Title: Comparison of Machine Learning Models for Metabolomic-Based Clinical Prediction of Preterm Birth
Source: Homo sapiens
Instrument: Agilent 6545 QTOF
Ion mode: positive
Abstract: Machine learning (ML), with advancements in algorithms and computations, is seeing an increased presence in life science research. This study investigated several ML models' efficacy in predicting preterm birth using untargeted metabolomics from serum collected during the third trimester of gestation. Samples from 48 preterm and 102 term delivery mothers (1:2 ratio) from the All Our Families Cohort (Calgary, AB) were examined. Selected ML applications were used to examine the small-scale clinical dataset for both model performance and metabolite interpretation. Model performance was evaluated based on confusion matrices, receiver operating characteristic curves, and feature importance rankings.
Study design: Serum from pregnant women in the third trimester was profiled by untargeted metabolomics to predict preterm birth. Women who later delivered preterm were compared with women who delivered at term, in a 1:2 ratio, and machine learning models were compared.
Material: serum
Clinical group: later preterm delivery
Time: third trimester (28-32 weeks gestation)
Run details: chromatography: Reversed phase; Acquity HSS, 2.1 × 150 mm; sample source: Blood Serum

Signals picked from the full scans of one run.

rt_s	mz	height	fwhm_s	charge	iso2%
504	472.302	1.3e3	4	1	-
504	593.385	1.2e3	12	-	-
504	57.069	7.2e2	4	-	-
504	333.137	4.9e2	3	-	-
504	342.176	4.2e2	3	-	-
504	201.185	4.1e2	2	-	-
504	388.200	3.9e2	2	-	-
504	244.637	3.5e2	2	-	-
504	339.153	1.9e3	4	1	-
504	374.162	1.4e3	4	-	-
504	450.320	1.3e3	3	1	-
504	199.093	9.1e2	5	-	-
504	187.586	8.1e2	4	-	-
504	269.147	7.4e2	4	-	-
504	414.296	6.7e2	3	-	-
504	476.294	6.4e2	12	2	-
504	315.134	5.5e2	3	-	-
504	161.096	5.0e2	4	-	-
504	281.172	4.7e2	15	-	-
504	347.182	1.0e3	4	-	-
504	454.281	6.1e2	7	-	-
504	432.309	4.3e2	3	-	-
505	367.171	1.3e3	4	1	-
505	233.153	1.1e3	4	-	-
505	208.099	6.9e2	4	-	-
505	121.028	3.8e2	3	-	-
505	340.023	3.6e2	1	-	-
505	467.166	2.0e3	3	1	-
505	307.048	1.2e3	4	-	-
505	231.136	5.8e2	4	-	-
505	93.988	5.7e2	4	-	-
505	114.502	5.6e2	4	-	-
505	324.038	4.7e2	4	-	-
505	269.171	1.3e3	4	-	-
505	137.523	5.8e2	4	-	-
505	172.051	5.6e2	4	-	-
506	594.388	3.8e2	10	-	-
506	181.038	4.2e2	2	-	-
506	379.208	3.6e2	2	-	-
506	251.127	6.6e2	3	-	-
506	209.117	4.4e2	3	-	-
507	549.359	1.7e3	12	1	-
507	255.099	7.2e2	4	-	-
507	87.924	3.5e2	9	-	-
507	319.187	3.6e2	4	-	-
508	439.228	6.3e2	4	-	-
508	270.315	1.4e3	4	-	-
508	437.192	7.8e2	4	-	-
508	343.207	4.5e2	4	-	-
508	432.268	4.0e2	12	-	-
509	505.333	2.2e3	11	1	-
509	339.177	8.0e2	8	-	-
509	333.202	1.8e3	4	1	-
510	261.145	5.2e2	6	-	-
510	84.959	1.7e3	131	-	-
510	445.198	5.1e2	11	-	-
510	489.301	1.0e3	6	-	-
510	219.174	6.8e2	4	-	-
510	184.003	5.4e2	114	-	-
511	561.359	1.0e3	8	-	-
511	462.310	6.2e2	11	-	-
511	70.493	3.5e2	4	-	-
511	363.177	1.2e3	4	-	-
511	387.234	4.3e2	3	-	-
512	277.140	5.0e2	5	-	-
512	335.218	4.1e2	8	-	-
512	231.135	1.2e3	5	-	-
512	183.174	3.6e2	3	-	-
513	122.096	9.3e2	5	-	-
513	121.088	6.3e2	4	-	-
513	90.976	4.1e2	77	-	-
513	72.937	4.4e2	38	-	-
513	431.259	4.3e2	2	-	-
513	143.958	3.9e2	16	-	-
514	269.208	1.0e3	4	-	-
514	475.286	3.9e2	3	-	-
514	177.006	3.5e2	23	-	-
514	305.208	2.1e3	8	-	-
514	519.312	3.9e2	8	-	-
515	186.185	8.7e2	7	-	-
515	249.145	3.8e2	3	-	-
515	335.182	3.6e2	14	-	-
516	321.166	4.2e2	3	-	-
516	438.195	1.1e3	4	-	-
516	281.181	4.0e2	2	-	-
517	347.181	5.1e2	5	-	-
517	615.380	4.6e2	11	-	-
517	419.238	3.7e2	4	-	-
517	195.583	4.9e2	4	-	-
517	308.125	4.6e2	3	-	-
517	491.299	4.4e2	14	-	-
518	112.956	4.7e2	32	-	-
518	223.130	4.8e2	15	-	-
518	307.222	3.9e2	11	-	-
519	186.956	1.2e3	134	-	-
519	306.207	7.0e2	4	-	-
519	469.286	6.5e2	13	-	-
519	98.984	4.6e2	4	-	-
519	348.989	1.8e3	5	-	-
519	261.145	7.6e2	4	-	-
519	571.354	4.8e2	14	-	-
519	239.125	4.0e2	4	-	-
520	350.986	1.5e3	6	-	-
520	373.254	1.4e3	6	1	-
520	352.983	5.4e2	4	-	-
520	329.004	5.1e2	5	-	-
520	289.176	4.9e2	4	-	-
520	327.007	4.4e2	6	-	-
520	252.122	4.2e2	4	-	-
520	447.273	6.9e2	15	-	-
520	87.924	3.5e2	11	-	-
520	92.006	3.5e2	7	-	-
521	549.343	5.5e2	11	-	-
521	255.194	3.6e2	7	-	-
522	184.591	7.2e2	4	-	-
522	271.189	3.8e2	2	-	-
522	435.234	4.6e2	2	-	-
522	164.077	4.6e2	3	-	-
522	257.174	4.3e2	3	-	-
522	258.278	3.5e2	4	-	-
522	345.202	6.0e2	5	-	-
523	343.246	1.1e3	4	-	-
523	200.106	8.1e2	4	-	-
523	333.202	5.6e2	8	-	-
523	447.775	3.9e2	8	-	-
523	361.257	1.1e3	4	-	-
523	527.328	5.6e2	8	-	-
523	277.140	3.7e2	3	-	-
524	425.260	9.3e2	10	-	-
524	664.422	7.8e2	6	-	-
524	304.298	1.0e3	4	-	-
524	324.216	8.6e2	3	-	-
525	355.148	3.6e2	3	-	-
525	195.583	1.5e3	4	-	-
525	293.172	3.8e2	18	-	-
525	235.166	1.2e3	9	-	-
526	403.247	9.4e2	13	-	-
526	425.762	4.5e2	9	-	-
526	179.107	4.3e2	3	-	-
526	379.171	4.1e2	3	-	-
526	739.479	4.8e2	13	-	-
528	237.145	1.9e3	4	-	-
528	376.258	5.3e2	3	-	-
528	295.152	4.4e2	5	-	-
528	393.285	4.4e2	3	-	-
528	329.229	1.2e3	5	-	-
528	313.164	5.2e2	5	-	-
528	224.603	3.9e2	1	-	-
529	381.234	8.8e2	11	2	-
529	351.215	5.8e2	4	-	-
529	386.252	4.2e2	3	-	-
529	468.307	7.7e2	4	-	-
529	407.182	4.1e2	3	-	-
529	347.217	4.0e2	3	-	-
529	100.956	3.7e2	12	-	-
529	335.219	3.5e2	2	-	-
529	331.141	6.6e2	4	-	-
529	505.316	4.6e2	13	-	-
529	359.221	3.7e2	10	-	-
529	140.951	3.6e2	24	-	-
529	441.164	3.6e2	2	-	-
530	357.202	7.6e2	4	-	-
530	269.171	7.2e2	3	-	-
530	453.244	4.8e2	3	-	-
530	163.585	1.7e3	4	-	-
530	431.260	4.0e2	4	-	-
530	253.631	4.0e2	3	-	-
530	490.289	4.0e2	3	-	-
530	131.001	3.6e2	3	-	-
530	696.456	3.6e2	9	-	-
531	254.100	6.0e2	3	-	-
531	172.169	2.3e3	3	-	-
531	160.562	1.3e3	4	-	-
531	233.587	1.1e3	3	-	-
531	279.155	3.6e2	12	-	-
531	319.187	9.9e2	10	-	-
531	339.213	8.9e2	3	-	-
531	285.106	4.3e2	4	-	-
532	695.453	1.1e3	12	-	-
532	181.075	6.9e2	3	-	-
532	234.148	4.0e2	2	-	-
533	651.427	1.6e3	11	1	-
533	274.179	4.4e2	4	-	-
533	214.917	3.6e2	48	-	-
534	296.161	8.6e2	6	-	-
534	267.192	5.6e2	3	-	-
535	542.332	5.1e2	15	2	-
535	241.119	4.7e2	3	-	-
535	325.163	4.8e2	7	-	-
535	167.012	4.1e2	17	-	-
536	247.166	2.0e3	4	1	-
536	276.194	6.5e2	3	-	-
536	291.192	4.2e2	13	-	-
536	157.083	1.1e3	85	-	-
536	197.084	7.0e2	3	-	-
536	251.197	1.3e3	6	-	-
536	497.270	5.3e2	6	-	-
536	243.090	4.0e2	2	-	-
536	221.151	3.7e2	3	-	-
537	299.080	1.6e3	3	-	-
